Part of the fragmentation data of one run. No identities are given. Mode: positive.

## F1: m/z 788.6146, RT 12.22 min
173.152	100
231.194	35
117.090	23
115.111	19
788.608	14
174.159	14
175.134	11
289.239	10
731.456	10
138.131	9

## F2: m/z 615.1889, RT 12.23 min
357.068	100
356.070	68
358.067	59
355.069	56
239.095	54
301.059	53
167.055	51
299.061	50
285.009	44
287.004	42

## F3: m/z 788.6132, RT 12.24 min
173.153	100
115.112	48
788.604	37
231.194	31
117.091	20
174.156	20
115.078	11
785.509	10
671.461	10
233.174	10

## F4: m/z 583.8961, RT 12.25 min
583.893	100
117.091	12
389.251	11
447.289	7
505.334	7
582.371	6
581.365	6
143.105	5
506.336	5
371.237	4

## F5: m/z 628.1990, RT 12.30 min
355.069	100
299.061	78
223.063	57
356.072	51
225.044	45
359.028	41
285.010	24
371.103	24
308.150	19
300.062	18

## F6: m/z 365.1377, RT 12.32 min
365.134	100
363.279	13
243.101	8
363.165	8
206.133	5
121.068	4
152.064	4
138.063	4
279.123	4
305.128	4

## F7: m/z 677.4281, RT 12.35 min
677.424	100
365.136	77
337.106	34
617.402	32
557.380	18
366.138	11
618.408	11
619.414	10
265.142	10
505.279	9

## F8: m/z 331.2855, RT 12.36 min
149.059	100
105.035	21
150.070	14
149.132	5
122.107	5
329.193	5
125.106	4
117.068	4
109.097	4
139.033	4

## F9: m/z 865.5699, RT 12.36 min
865.560	100
863.555	50
805.541	22
804.540	12
745.522	11
806.547	10
803.531	7
807.551	7
746.525	6
862.558	6

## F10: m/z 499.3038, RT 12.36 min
499.301	100
227.022	15
497.327	4
461.278	3
211.027	3
193.083	3
497.475	3
497.176	3
496.332	3
95.050	3

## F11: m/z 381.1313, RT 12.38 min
381.130	100
336.230	10
291.174	7
234.114	4
265.164	3
192.067	3
236.126	3
263.175	3
292.165	3
237.112	2

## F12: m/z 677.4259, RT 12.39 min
677.422	100
365.136	81
337.102	44
617.402	29
557.383	19
366.143	14
618.410	11
619.412	11
177.115	10
133.084	10

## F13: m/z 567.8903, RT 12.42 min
133.086	100
177.111	78
565.368	52
377.209	47
221.135	35
283.172	31
289.162	28
333.187	27
421.242	22
232.131	20

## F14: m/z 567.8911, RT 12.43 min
133.086	100
177.112	88
565.372	60
221.138	40
333.190	36
283.172	33
377.215	32
144.076	28
505.346	25
210.116	24

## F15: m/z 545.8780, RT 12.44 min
133.084	100
177.113	93
185.081	71
333.186	44
377.212	42
544.359	35
283.171	23
419.224	23
144.077	22
375.197	21

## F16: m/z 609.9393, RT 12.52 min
355.069	100
239.094	40
356.069	35
117.090	22
167.054	20
299.060	20
233.174	18
175.133	17
357.068	16
447.294	16

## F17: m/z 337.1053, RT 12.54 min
224.129	100
337.104	36
225.132	20
195.087	11
194.077	4
150.094	3
209.114	3
109.096	3
221.223	2
151.098	2

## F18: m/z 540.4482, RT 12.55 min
282.281	100
283.280	54
538.339	41
538.839	38
299.306	22
177.112	17
222.107	15
281.295	15
236.126	12
300.309	12

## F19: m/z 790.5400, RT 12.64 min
790.535	100
731.475	4
309.276	4
310.284	3
671.450	3
283.260	2
311.287	2
788.516	1
733.480	1
672.463	1

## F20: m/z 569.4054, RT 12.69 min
569.404	100
280.259	5
567.201	5
177.108	4
567.346	4
477.199	4
129.091	4
137.062	4
567.382	3
313.123	3

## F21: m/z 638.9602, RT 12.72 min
233.173	100
175.133	84
117.090	81
637.455	75
637.390	49
291.218	47
477.319	38
447.290	37
381.276	33
281.138	31

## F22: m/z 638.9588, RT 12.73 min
117.091	100
233.173	94
175.133	90
637.431	71
389.253	46
505.336	39
447.294	37
291.220	30
313.200	28
186.123	27

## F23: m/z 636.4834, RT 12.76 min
117.093	100
175.133	85
233.177	78
283.260	53
389.247	40
563.374	33
291.212	32
505.333	28
447.294	28
465.341	23

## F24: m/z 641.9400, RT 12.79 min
641.937	100
505.332	12
389.254	12
447.288	11
175.133	8
233.173	8
563.373	7
117.090	7
313.198	6
331.210	5

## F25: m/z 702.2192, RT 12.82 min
355.069	100
299.062	60
359.027	58
356.071	34
223.062	33
285.008	32
429.088	32
371.097	29
225.043	28
360.027	24

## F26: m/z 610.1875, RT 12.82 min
355.068	100
239.095	59
285.008	41
356.070	40
299.063	40
167.053	30
418.993	30
357.069	27
303.019	21
240.098	18

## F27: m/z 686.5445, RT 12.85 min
669.517	100
355.068	75
430.083	68
177.108	65
223.061	65
413.213	62
359.024	59
684.435	58
431.426	54
481.364	51

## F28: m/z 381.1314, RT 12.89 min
381.130	100
336.226	14
291.167	9
234.112	8
279.169	7
145.099	5
225.161	5
157.100	4
250.140	4
126.089	3

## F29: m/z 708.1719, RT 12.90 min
708.172	100
357.068	70
365.136	61
358.069	52
356.070	45
301.059	42
361.028	42
355.069	37
299.063	33
300.061	30

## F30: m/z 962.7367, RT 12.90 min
173.154	100
962.743	74
115.112	44
231.196	32
175.135	17
233.172	14
116.112	12
289.238	11
959.650	11
960.635	11

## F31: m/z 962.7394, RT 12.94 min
173.153	100
962.734	42
231.196	24
115.111	20
117.092	18
175.136	10
174.156	10
233.178	9
959.624	8
251.191	7

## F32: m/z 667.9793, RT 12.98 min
665.458	100
175.131	91
117.092	77
666.468	65
233.173	57
601.398	57
294.133	32
602.406	23
291.216	22
413.263	21

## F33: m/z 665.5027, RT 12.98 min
117.091	100
663.451	69
233.179	52
175.135	49
291.218	30
662.443	25
545.419	22
606.450	22
294.137	19
337.106	18

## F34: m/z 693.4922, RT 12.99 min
693.485	100
691.482	35
633.469	18
690.478	11
337.106	10
631.461	10
634.483	10
573.442	7
690.561	7
233.175	7

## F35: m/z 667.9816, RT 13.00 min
175.130	100
233.174	77
665.459	76
117.090	68
666.467	46
291.213	39
389.249	32
505.340	24
447.294	22
186.124	21

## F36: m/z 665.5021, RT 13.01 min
175.133	100
233.174	97
117.091	79
663.443	75
662.454	43
389.249	33
601.411	28
291.213	27
349.259	23
367.264	19

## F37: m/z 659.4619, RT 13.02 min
659.456	100
657.452	16
599.446	14
577.450	13
175.134	13
123.041	12
338.107	12
357.251	11
547.336	10
601.435	9

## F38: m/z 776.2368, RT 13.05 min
355.072	100
299.062	69
359.028	45
371.105	39
429.093	36
356.073	31
285.012	29
357.068	25
300.063	24
774.543	23

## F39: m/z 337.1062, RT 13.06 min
337.103	100
277.183	11
335.338	11
224.123	8
235.131	7
261.125	7
282.160	6
229.995	6
291.162	6
335.191	6

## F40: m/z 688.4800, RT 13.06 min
688.474	100
686.450	23
685.443	15
628.446	13
308.150	12
516.332	10
517.323	8
629.472	7
309.276	6
262.146	6

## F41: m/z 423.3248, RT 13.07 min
423.323	100
365.136	15
421.303	12
253.103	10
237.108	10
183.114	8
219.096	8
363.248	8
235.132	8
366.139	7

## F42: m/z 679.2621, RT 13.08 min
365.135	100
337.106	36
366.140	17
677.449	6
367.143	6
308.152	6
495.259	5
123.116	5
551.333	4
243.092	4

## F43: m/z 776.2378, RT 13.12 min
355.071	100
299.060	51
359.030	40
356.070	38
223.063	36
285.008	35
371.101	33
357.072	27
429.088	27
225.041	17

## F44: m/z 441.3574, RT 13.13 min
441.354	100
403.271	7
124.118	6
137.061	5
181.065	5
203.177	5
285.230	5
270.212	4
396.221	4
193.081	4

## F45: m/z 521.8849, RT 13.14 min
519.366	100
173.152	83
115.075	69
115.112	68
231.200	45
193.084	35
372.249	35
317.175	27
427.299	27
283.138	26

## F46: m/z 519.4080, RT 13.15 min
173.153	100
117.089	52
115.112	41
175.133	29
233.178	27
457.363	20
517.382	20
516.450	17
485.331	16
209.084	15

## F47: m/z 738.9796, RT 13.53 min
738.976	100
133.086	8
736.000	7
177.112	6
736.497	6
166.091	5
736.999	5
188.106	4
210.117	4
377.214	4

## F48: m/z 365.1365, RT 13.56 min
365.136	100
237.118	14
227.112	7
136.087	7
349.204	7
243.099	6
363.212	6
229.145	6
345.125	6
105.036	5

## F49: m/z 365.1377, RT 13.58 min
365.135	100
136.086	17
243.099	14
297.130	11
304.267	9
223.087	7
310.092	7
113.059	6
138.098	6
363.151	6

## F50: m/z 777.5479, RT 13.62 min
133.086	100
177.112	83
221.137	56
188.105	34
166.090	32
377.210	27
775.553	24
210.116	21
777.540	21
144.077	21

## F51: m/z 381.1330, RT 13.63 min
381.130	100
336.232	12
209.077	9
234.107	9
379.279	8
323.131	7
264.169	7
150.090	6
197.076	6
279.163	6

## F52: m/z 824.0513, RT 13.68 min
133.085	100
177.111	88
824.042	64
166.089	56
221.136	52
188.102	47
821.566	44
144.076	35
377.212	31
313.307	26

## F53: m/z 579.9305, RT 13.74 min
173.152	100
231.194	44
115.109	40
117.089	15
233.171	15
429.292	14
371.234	13
577.404	12
311.210	12
349.253	11

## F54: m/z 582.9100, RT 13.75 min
582.903	100
173.151	11
133.085	7
177.110	6
221.135	5
429.279	5
231.194	4
371.239	4
283.170	4
115.111	4

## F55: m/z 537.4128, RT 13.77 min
537.411	100
255.155	10
535.280	2
365.139	2
337.117	2
387.358	2
101.068	1
309.144	1
198.129	1
535.510	1

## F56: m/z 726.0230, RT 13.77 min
117.091	100
175.132	58
215.144	34
233.174	30
291.220	27
133.083	16
177.111	15
505.345	13
349.276	13
722.510	12

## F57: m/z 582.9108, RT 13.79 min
582.903	100
173.153	16
177.111	6
231.197	4
115.110	4
221.136	4
429.278	4
421.240	3
133.084	3
166.088	3

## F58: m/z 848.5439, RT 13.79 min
848.538	100
355.072	34
846.063	22
371.099	18
846.559	13
429.087	12
133.086	11
177.113	10
299.058	10
144.076	9

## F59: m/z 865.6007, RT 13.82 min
133.084	100
177.112	61
221.139	36
210.118	27
199.126	25
313.305	23
144.076	23
265.166	18
222.148	16
188.102	15

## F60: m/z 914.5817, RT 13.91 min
914.577	100
173.155	22
912.597	17
855.207	15
912.115	13
133.084	12
188.100	11
177.113	10
911.609	8
223.062	8

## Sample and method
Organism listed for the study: Colostethus panamansis
Instrument: maXis
Medium: R2A broth
Setting: ventral skin
Extract: ethyl acetate
Title: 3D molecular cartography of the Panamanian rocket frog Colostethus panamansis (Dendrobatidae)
